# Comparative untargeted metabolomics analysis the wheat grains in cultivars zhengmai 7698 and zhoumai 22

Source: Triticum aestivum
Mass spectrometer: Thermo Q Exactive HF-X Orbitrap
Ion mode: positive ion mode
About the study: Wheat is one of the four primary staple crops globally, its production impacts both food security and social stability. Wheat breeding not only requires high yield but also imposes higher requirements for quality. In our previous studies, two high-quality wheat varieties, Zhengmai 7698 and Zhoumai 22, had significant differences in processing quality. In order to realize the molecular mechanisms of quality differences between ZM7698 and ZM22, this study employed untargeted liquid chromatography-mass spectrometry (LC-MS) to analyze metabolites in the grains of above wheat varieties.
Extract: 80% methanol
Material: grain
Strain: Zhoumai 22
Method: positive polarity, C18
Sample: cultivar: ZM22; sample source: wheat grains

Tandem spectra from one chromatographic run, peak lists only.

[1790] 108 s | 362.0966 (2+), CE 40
strong, >20% | 85.0290 127.0391 191.0390 200.0443 272.0658 281.0711
medium, 5-20% | 69.0342 97.0288 145.0493 158.9967 170.9967 182.0338 201.0071 219.0179 261.0280 279.0382 281.5729 362.0971

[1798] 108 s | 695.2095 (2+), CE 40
strong, >20% | 300.9511 300.9944 709.9719 835.5346
medium, 5-20% | 110.3573 169.6509 311.2990 1064.3656

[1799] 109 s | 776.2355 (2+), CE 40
strong, >20% | 141.2873 163.3012 221.5705 221.5920 261.5325 300.9605 637.9211 844.0643 1396.7842

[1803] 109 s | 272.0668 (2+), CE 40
strong, >20% | 98.9757 158.9966 182.0336 191.0389 200.0443 272.0650
medium, 5-20% | 57.0342 73.0290 85.0289 97.0287 119.0178 146.0230 161.0281 170.9965 201.0071 219.0178 261.0282 263.0599

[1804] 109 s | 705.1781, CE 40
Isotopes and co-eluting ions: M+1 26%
strong, >20% | 300.9523 363.0646 543.1323 705.1808
medium, 5-20% | 140.9865 182.9967 301.0527 344.1441 381.0782 420.3697

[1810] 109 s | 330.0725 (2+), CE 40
strong, >20% | 330.0718
medium, 5-20% | 73.0289 85.0288 97.0284 110.0710 201.0307 209.0736 215.5151 215.5531 221.0751 221.5651 221.5879 235.0473 285.0504 312.0623 313.0460 313.1100
weak, <5% | 156.0772

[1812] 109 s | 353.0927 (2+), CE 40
strong, >20% | 182.0336 191.0389 263.0600 272.0652 353.0917
medium, 5-20% | 57.0342 73.0290 85.0289 97.0288 127.0391 158.9963 170.9963 182.9965 200.0441 201.0072 219.0178 261.0281 272.5668

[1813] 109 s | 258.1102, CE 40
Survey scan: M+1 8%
strong, >20% | 104.1073 124.9999 258.1102
medium, 5-20% | 85.0290 86.0969 97.0289 98.9756 129.1023 177.0240 183.0761 184.0734 216.2181
weak, <5% | 60.0815 84.0811 140.0680 191.0395 200.0450 232.9975

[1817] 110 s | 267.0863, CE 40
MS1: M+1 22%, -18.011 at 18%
strong, >20% | 136.0617
medium, 5-20% | 122.0713 177.0549 182.9765
weak, <5% | 146.0441 147.0445 152.0569 153.0544 207.0665 208.8846

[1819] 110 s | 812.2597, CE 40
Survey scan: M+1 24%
strong, >20% | 79.0203 273.7361 300.9722 391.2647 710.6683
medium, 5-20% | 101.1255 323.0567 467.6614

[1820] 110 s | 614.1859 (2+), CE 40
strong, >20% | 216.4618 300.9621 362.0946
medium, 5-20% | 85.0286 87.2334 91.6014 105.4842 182.2493 191.0378 218.9817 247.1652 286.9591 295.0611 336.3511 1158.9784

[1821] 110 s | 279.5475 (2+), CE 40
strong, >20% | 69.0341 85.0289 97.0289 118.0867 127.0391 149.0235 160.9744 216.1231 218.9797 236.9905 244.1185 262.1284 277.0007
medium, 5-20% | 145.0496 176.9691 186.9691 198.9692 234.9921

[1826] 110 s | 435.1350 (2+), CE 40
strong, >20% | 85.0289 97.0289 127.0393 145.0502 155.0191 183.0506 215.0544 245.0509 264.0763 264.5788 273.0839 300.9614 305.0712 353.5942 354.1027
medium, 5-20% | 215.0285 272.9658 279.0020

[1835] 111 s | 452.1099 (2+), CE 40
strong, >20% | 69.0343 85.0289 97.0287 127.0392 145.0495 176.9697 188.9690 218.0358 236.9908 279.0010 281.0516 339.0222 399.0426
medium, 5-20% | 218.0619 277.0017 280.9974 281.5534 309.0122

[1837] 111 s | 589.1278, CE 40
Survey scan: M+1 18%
strong, >20% | 98.9758 110.9759 158.9966 170.9967 201.0072 219.0186 261.0281 277.0000 279.0396 321.0505 423.0824 543.1212
medium, 5-20% | 132.9590 174.9701 182.9972 234.9906 300.9670 381.0693

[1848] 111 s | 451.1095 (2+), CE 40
strong, >20% | 69.0341 85.0289 97.0287 127.0391 145.0497 186.9693 198.9700 217.7665 234.9901 277.0008 279.0005 280.0502 281.0523 337.0220 397.0443
medium, 5-20% | 174.9688 216.9800 279.5515

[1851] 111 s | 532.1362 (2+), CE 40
strong, >20% | 85.0289 97.0288 127.0392 145.0494 163.0605 186.9696 198.9693 276.0044 277.0004 279.0009 280.0518 300.9577 337.0214 361.0791 397.0422
medium, 5-20% | 174.9703 185.9731 710.1130

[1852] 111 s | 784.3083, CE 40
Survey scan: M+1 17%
strong, >20% | 213.8910
medium, 5-20% | 85.0290 184.0746 259.2284 300.9450 300.9849 338.7806 756.6603

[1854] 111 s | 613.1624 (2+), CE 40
strong, >20% | 90.2661 100.7205 145.0492 221.5639 221.5865 221.6123 225.5445 300.9374 300.9808 327.1124 649.4338 711.5719 926.4494

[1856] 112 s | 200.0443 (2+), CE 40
strong, >20% | 57.0342 73.0290 85.0290 97.0288 98.9758 110.9757 128.9859 140.0468 141.0501 146.0229 156.0735 158.9961 164.1073 170.9966 182.1173 189.0070 191.0391
medium, 5-20% | 218.9801

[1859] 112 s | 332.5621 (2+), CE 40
strong, >20% | 108.0812 123.0555 136.0621 152.0707 170.0813 314.1234
medium, 5-20% | 97.0288 109.0284 124.0394 134.0600 136.0753 153.0744 218.1102 428.0396
weak, <5% | 85.0290 171.0850 236.0448 242.0547

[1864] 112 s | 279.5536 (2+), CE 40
strong, >20% | 69.0342 85.0290 97.0288 127.0392 145.0492 149.0235 214.7101 216.1234 236.9902 244.1187 262.1283 277.0009
medium, 5-20% | 72.0814 118.0865 134.9591 160.9748 186.9694 218.9798

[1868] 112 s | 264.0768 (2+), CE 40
strong, >20% | 118.0864 119.0900 122.0714 144.0478 146.0924 147.0965 245.0509
medium, 5-20% | 57.0341 73.0292 85.0290 97.0288 127.0394 145.0503 155.0191 174.0450 183.0503 185.0292 216.2271

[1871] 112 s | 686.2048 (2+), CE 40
strong, >20% | 182.0333 216.8271 216.8517 272.0653 300.9577 353.0919
medium, 5-20% | 150.2434 179.6717 182.0823 191.0397 209.9288 227.1778 230.9220 404.2053

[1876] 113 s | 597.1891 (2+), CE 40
strong, >20% | 85.0288 97.0289 127.0396 213.2716 213.3084 245.0500 264.0772 345.1028 345.6051 515.6463
medium, 5-20% | 145.0493 163.0599 183.0507 213.3513 221.5739 221.5957 279.0008 300.9812

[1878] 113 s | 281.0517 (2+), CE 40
strong, >20% | 69.0342 85.0290 97.0289 127.0392 145.0496 176.9692 188.9690 200.0252 208.8823 214.4971 236.9903 238.9859 279.0013
medium, 5-20% | 61.0292 73.0288 91.0394 218.9795 263.1313

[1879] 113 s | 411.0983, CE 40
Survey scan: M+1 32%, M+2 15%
strong, >20% | 143.0192 185.0296 216.1736 245.0507
medium, 5-20% | 129.0036 155.0191 161.0296 167.0190 173.0301 179.0196 197.0301 227.0414 246.0539 249.0469 275.0609 305.0725 365.0924 411.0982

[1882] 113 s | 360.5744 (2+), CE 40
strong, >20% | 69.0342 85.0289 97.0289 127.0391 145.0496 163.0604 213.8959 277.0008
medium, 5-20% | 55.0185 57.0343 99.0443 186.9689 198.9691 216.9799 234.9905 280.0521 337.0233 397.0419

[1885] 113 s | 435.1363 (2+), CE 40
strong, >20% | 62.4599 69.0344 73.0290 85.0290 97.0287 127.0390 145.0499 245.0510 264.0760 264.5785 272.5675 273.0811 279.0009 300.9809 305.0711 353.5924 354.1016
medium, 5-20% | 174.0467

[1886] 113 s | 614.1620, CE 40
strong, >20% | 58.9359 66.0824 85.0290 200.0589 216.2572 265.7240 300.9744 431.9726 551.3868 557.8117

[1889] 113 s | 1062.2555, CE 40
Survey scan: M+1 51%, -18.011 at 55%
strong, >20% | 217.1503 300.9808
medium, 5-20% | 153.8652 262.2715 300.9468 620.5316

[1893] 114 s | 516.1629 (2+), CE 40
strong, >20% | 85.0286 97.0286 127.0386 145.0496 219.9757 220.0013 245.0518 264.0779 305.0719 345.1034 354.1061 365.0957 434.6187 435.1285
medium, 5-20% | 155.0187 185.0305 264.5753 272.0634

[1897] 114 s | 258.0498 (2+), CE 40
strong, >20% | 104.1074
medium, 5-20% | 86.0970 97.0289 125.0001 129.1022 140.0685 141.0720 184.0736 216.5219
weak, <5% | 55.9351 60.0815 69.0342 84.0450 84.0812 85.0289 98.9755 161.9622 232.9970

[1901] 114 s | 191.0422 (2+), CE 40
strong, >20% | 62.0608 73.0291 90.9484 98.9758 110.0129 114.9843 130.9792 144.9584 145.9666 146.0232 148.0758 148.9896 149.9612 158.9742 162.9689 163.9773 176.9850 177.9566

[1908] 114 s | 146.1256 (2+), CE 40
strong, >20% | 62.3794 216.4740 216.5002
medium, 5-20% | 77.0895 91.9177

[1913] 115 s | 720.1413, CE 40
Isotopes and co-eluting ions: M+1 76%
strong, >20% | 216.9878
medium, 5-20% | 324.8572 350.8983 582.6788

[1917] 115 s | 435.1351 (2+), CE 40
strong, >20% | 69.0341 85.0289 127.0390 145.0495 155.0195 214.2331 214.2701 218.5013 218.5219 245.0513 264.0773 264.5767 272.9650 273.0806 279.0014 300.9772 353.5928 354.1027

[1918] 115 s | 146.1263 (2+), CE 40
strong, >20% | 59.4036 62.5588 95.9443 95.9518 103.3876 110.3429 155.8376 186.5061 214.1455 236.1547

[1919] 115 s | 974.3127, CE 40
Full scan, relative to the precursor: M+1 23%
strong, >20% | 228.8830 300.9750 709.6865
medium, 5-20% | 125.8358

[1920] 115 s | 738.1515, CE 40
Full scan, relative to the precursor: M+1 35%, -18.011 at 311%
strong, >20% | 56.9731 153.8391 188.1502 263.0971 300.9676

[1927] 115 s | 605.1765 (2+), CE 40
strong, >20% | 182.0337 191.0389 214.9993 215.0255 272.0659 300.9675 353.0922
medium, 5-20% | 85.3154 120.8543 135.2453 219.0196 244.8656 353.5939 363.2795 611.4343 653.3195 653.4447 827.3623

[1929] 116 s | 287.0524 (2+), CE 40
strong, >20% | 69.0342 73.0289 81.0340 85.0289 97.0287 98.9758 110.0715 119.0178 127.0390 174.0190 197.0215 205.0030 206.0265 220.6557 287.0493 291.0033
medium, 5-20% | 143.0020 248.9916

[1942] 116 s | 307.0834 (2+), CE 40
strong, >20% | 76.0220 84.0449 116.0166 162.0218 179.0483 233.0591
medium, 5-20% | 58.9957 130.0499 142.0321 144.0114 170.0269 245.0592
weak, <5% | 86.9904 187.0538 215.0485 290.0807 291.0641

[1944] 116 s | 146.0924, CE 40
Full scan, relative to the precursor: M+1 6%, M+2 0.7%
strong, >20% | 62.0702 65.0061 67.0193 67.9614 71.0742 73.0501 84.0143 87.0607 110.0339 110.0430 114.9747 116.1546 116.9140 135.9846 137.0620 140.8424

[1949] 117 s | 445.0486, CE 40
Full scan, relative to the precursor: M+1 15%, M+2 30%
strong, >20% | 216.2734 236.9908 279.0009 399.0447
medium, 5-20% | 134.9584 146.9586 160.9746 176.9699 188.9693 200.9694 218.9796 290.9996 309.0112
weak, <5% | 148.9738 172.9751 219.9856 260.9905 300.9516

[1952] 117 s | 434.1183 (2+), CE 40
strong, >20% | 85.0289 127.0394 182.0336 191.0385 216.6503 216.6773 263.0594 272.0646 353.0915 353.5929 434.1161
medium, 5-20% | 97.0290 182.9975 200.0448 219.0186 264.0760 272.5665 300.9699

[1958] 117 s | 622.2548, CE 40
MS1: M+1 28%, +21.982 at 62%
strong, >20% | 50.9610 72.0813 118.0863 127.0390 140.8420 145.0493 163.0607 300.9523

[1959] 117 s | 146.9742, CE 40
strong, >20% | 68.9976 90.9484 93.0283 104.0912 119.0492 129.0180

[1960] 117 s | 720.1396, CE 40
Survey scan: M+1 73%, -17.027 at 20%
strong, >20% | 217.2156 217.2423 300.9594
medium, 5-20% | 169.0971 178.9652 195.9155 344.9733 556.8189

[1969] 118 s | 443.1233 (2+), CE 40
strong, >20% | 182.0337 191.0391 213.6396 272.0654 362.0970
medium, 5-20% | 73.0290 85.0289 127.0392 146.0233 170.9964 200.0442 201.0070 261.0274 272.5680 277.0011 281.0732 362.5988 443.1255

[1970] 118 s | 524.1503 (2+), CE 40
strong, >20% | 85.0290 127.0396 136.0619 182.0338 182.0813 191.0391 200.0449 214.0585 261.0284 272.0654 353.0916 353.5933 362.0979 443.1230 443.6233 524.1464
medium, 5-20% | 97.0287 300.9722

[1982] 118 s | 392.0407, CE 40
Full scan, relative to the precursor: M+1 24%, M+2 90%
strong, >20% | 62.0428 134.9158 143.0005 149.0239 181.9669 205.9198 211.9781 217.0116 217.0388 298.3665 300.9754

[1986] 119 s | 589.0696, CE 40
strong, >20% | 98.9754 110.9753 170.9969 174.9693 182.9967 186.9699 198.9699 201.0076 219.0180 261.0278 277.0004 300.9643 307.0104 321.0488 337.0229 423.0802
medium, 5-20% | 234.9907 543.1241

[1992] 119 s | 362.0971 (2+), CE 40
strong, >20% | 85.0290 127.0391 158.9967 191.0392 200.0441 216.5062 258.9845 272.0653 281.0710
medium, 5-20% | 69.0342 97.0287 145.0494 170.9971 182.0337 219.0191 261.0285 281.5722 362.0965

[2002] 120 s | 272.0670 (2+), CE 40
strong, >20% | 73.0291 98.9758 146.0231 158.9965 170.9964 182.0337 191.0390 200.0444 219.0178 263.0602 272.0652
medium, 5-20% | 57.0343 85.0290 97.0289 119.0180 161.0284 201.0070 261.0280

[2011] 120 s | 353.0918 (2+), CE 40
strong, >20% | 182.0337 191.0389 216.9729 263.0601 272.0653 353.0923
medium, 5-20% | 57.0342 73.0292 85.0290 97.0287 127.0390 131.0182 146.0236 170.9968 201.0079 219.0189 261.0289 272.5677

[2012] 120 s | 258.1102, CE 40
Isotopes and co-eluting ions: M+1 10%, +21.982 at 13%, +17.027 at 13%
strong, >20% | 104.1073 124.9999 258.1112
medium, 5-20% | 60.0814 84.0450 84.0814 86.0970 97.0288 126.0663 129.1024 140.0682 141.0715 184.0735
weak, <5% | 55.9350 72.9378 98.9755 130.0498 241.0827

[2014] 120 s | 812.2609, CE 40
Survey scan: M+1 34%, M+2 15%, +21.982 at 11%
strong, >20% | 215.0877 300.9606
medium, 5-20% | 56.6318 57.6091 62.3988 80.7593 93.8190 603.1403

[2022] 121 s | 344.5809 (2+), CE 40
strong, >20% | 69.0340 85.0291 97.0289 118.0861 127.0391 145.0492 182.0815 197.0391 215.3241 220.8519 225.0696 241.0642 245.0500 263.5548 264.0772 269.0588 280.0752 326.0802

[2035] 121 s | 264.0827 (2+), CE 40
strong, >20% | 118.0865 122.0713 144.0474
medium, 5-20% | 57.0342 69.0340 73.0291 81.0451 85.0288 97.0286 119.0900 127.0389 155.0188 174.0451 183.0501 185.0303 191.9716 216.5924 245.0507

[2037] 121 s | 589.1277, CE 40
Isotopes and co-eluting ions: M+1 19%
strong, >20% | 98.9759 110.9757 132.9587 158.9747 158.9973 170.9969 174.9696 186.9697 198.9700 201.0085 219.0189 261.0288 277.0011 300.9635 321.0503 337.0220 423.0813 543.1128

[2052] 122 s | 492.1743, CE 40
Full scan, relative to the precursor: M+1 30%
strong, >20% | 104.0532 133.0321 150.0584 213.7954 213.8344 300.9582
medium, 5-20% | 56.0330 56.0504 101.8526 180.8884 213.7601 213.8684 213.9042

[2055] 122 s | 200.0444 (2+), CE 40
strong, >20% | 122.0967 136.1121 141.0502 164.1072 182.1178
medium, 5-20% | 73.0291 85.0288 98.9757 110.9760 140.0464 140.1069 146.0230 146.0971 156.0743 170.9969 183.9122 213.5189 213.5452

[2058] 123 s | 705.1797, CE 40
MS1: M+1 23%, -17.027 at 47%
strong, >20% | 58.9156 219.8268 270.7393 546.3181 705.1835
medium, 5-20% | 131.0585 249.1180 688.8328

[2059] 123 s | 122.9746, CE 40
strong, >20% | 80.0500 90.9034 91.8933 95.0494 96.0447 113.0181

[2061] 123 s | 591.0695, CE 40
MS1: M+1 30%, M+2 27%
strong, >20% | 160.9750 176.9700 188.9697 218.9802 236.9915 279.0011 300.9534 308.9750 339.0249 429.0186
medium, 5-20% | 146.9590 167.8315 172.9741 180.1751 200.9705 309.0126 310.2487 411.0097

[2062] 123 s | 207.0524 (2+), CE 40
strong, >20% | 73.0289 84.9600 85.0288 97.0288 98.9758 110.9758 119.0491 146.0224 146.0601 147.0442 161.0280 164.0705 170.9973 175.0390 182.0338 189.1018 214.2372 300.9613

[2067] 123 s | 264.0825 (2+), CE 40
strong, >20% | 118.0864 122.0714 144.0477 245.0507
medium, 5-20% | 69.0340 72.9376 73.0289 85.0289 97.0290 119.0901 127.0392 155.0191 173.0296 174.0447 183.0506 185.0294 191.9715 216.1430

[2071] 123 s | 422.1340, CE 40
strong, >20% | 76.0220 84.0447 142.0324 179.0481 214.7473 214.7732 227.0672 244.0928 300.9494 422.1342
medium, 5-20% | 124.9911 143.0021 159.8387 162.0225 181.0605 300.9872 347.0992 404.1217

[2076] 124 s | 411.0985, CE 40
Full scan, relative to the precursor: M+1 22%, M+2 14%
strong, >20% | 143.0189 185.0297 213.9011 245.0507
medium, 5-20% | 119.0190 129.0034 147.0139 155.0191 167.0190 173.0293 197.0296 213.8756 227.0410 246.0525 249.0466 275.0619 305.0713 365.0934

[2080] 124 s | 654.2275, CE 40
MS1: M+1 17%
strong, >20% | 80.8730 150.0586 249.9127 300.9772 355.7263 463.2724 647.6870

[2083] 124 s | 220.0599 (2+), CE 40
strong, >20% | 55.9351 58.0658 71.9300 72.9378 84.0449 85.0290 89.9404 90.9482 135.9452 165.9922 170.9973 174.1126 177.9559 184.0971 191.9723 201.9551 205.9517 213.8597

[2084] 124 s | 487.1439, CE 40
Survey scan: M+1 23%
strong, >20% | 216.1708 487.1405
medium, 5-20% | 216.1964 300.9727
weak, <5% | 57.9403 85.0287 347.0949 436.1350

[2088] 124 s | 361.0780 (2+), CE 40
strong, >20% | 69.0340 85.0289 97.0287 127.0391 145.0495 191.0394 200.0443 217.6113 272.0651 277.0000 281.0708
medium, 5-20% | 128.0424 146.0528 158.9960 170.9967 182.0341 219.0176 261.0274
